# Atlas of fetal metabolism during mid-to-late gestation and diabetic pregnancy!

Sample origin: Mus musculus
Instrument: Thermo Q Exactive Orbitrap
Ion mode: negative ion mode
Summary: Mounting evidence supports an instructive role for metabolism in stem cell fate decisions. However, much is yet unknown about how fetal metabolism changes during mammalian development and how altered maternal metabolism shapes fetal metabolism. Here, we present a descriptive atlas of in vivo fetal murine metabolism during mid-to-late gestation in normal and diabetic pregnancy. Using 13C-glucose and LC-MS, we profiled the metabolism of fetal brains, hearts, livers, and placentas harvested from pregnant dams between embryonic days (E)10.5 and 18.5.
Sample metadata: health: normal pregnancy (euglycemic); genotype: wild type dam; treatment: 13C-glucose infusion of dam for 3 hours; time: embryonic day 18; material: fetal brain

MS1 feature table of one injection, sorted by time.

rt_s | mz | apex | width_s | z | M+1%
795 | 240.869 | 1.4e4 | 142 | - | -
798 | 198.953 | 3.4e4 | 201 | - | -
798 | 153.065 | 2.1e4 | 30 | - | -
798 | 216.927 | 1.2e4 | 122 | - | -
801 | 220.935 | 2.2e4 | 225 | - | -
801 | 167.943 | 8.3e3 | 126 | - | -
805 | 136.960 | 3.1e4 | 266 | - | -
805 | 136.948 | 2.8e4 | 260 | - | -
808 | 118.950 | 4.5e4 | 287 | - | -
808 | 99.007 | 1.1e4 | 101 | - | -
808 | 238.909 | 7.9e3 | 81 | - | -
811 | 449.103 | 1.4e5 | 21 | 1 | 28
811 | 224.047 | 3.7e4 | 21 | - | -
811 | 471.085 | 2.6e4 | 21 | - | -
811 | 493.067 | 8.7e3 | 14 | - | -
815 | 158.942 | 5.4e4 | 308 | - | -
815 | 209.100 | 4.3e4 | 28 | - | -
815 | 192.918 | 2.6e4 | 247 | - | -
815 | 298.912 | 1.6e4 | 173 | - | -
815 | 293.083 | 1.2e4 | 17 | - | -
815 | 249.093 | 1.2e4 | 24 | - | -
815 | 236.920 | 9.2e3 | 178 | - | -
819 | 182.936 | 4.9e4 | 59 | - | -
819 | 184.952 | 1.7e4 | 65 | - | -
819 | 258.890 | 1.5e4 | 288 | - | -
819 | 94.969 | 8.4e3 | 167 | - | -
822 | 307.994 | 1.2e4 | 223 | - | -
822 | 180.988 | 9.0e3 | 25 | - | -
822 | 334.041 | 7.8e3 | 28 | - | -
826 | 94.991 | 1.8e5 | 58 | - | -
826 | 186.932 | 8.2e3 | 66 | - | -
829 | 196.927 | 1.4e4 | 215 | - | -
833 | 358.849 | 2.0e4 | 28 | - | -
833 | 184.936 | 2.0e4 | 94 | - | -
833 | 184.985 | 1.1e4 | 32 | - | -
833 | 340.845 | 1.0e4 | 18 | - | -
836 | 260.872 | 1.8e5 | 28 | - | -
836 | 118.941 | 1.0e5 | 25 | - | -
836 | 282.854 | 6.5e4 | 25 | - | -
836 | 300.852 | 2.7e4 | 25 | - | -
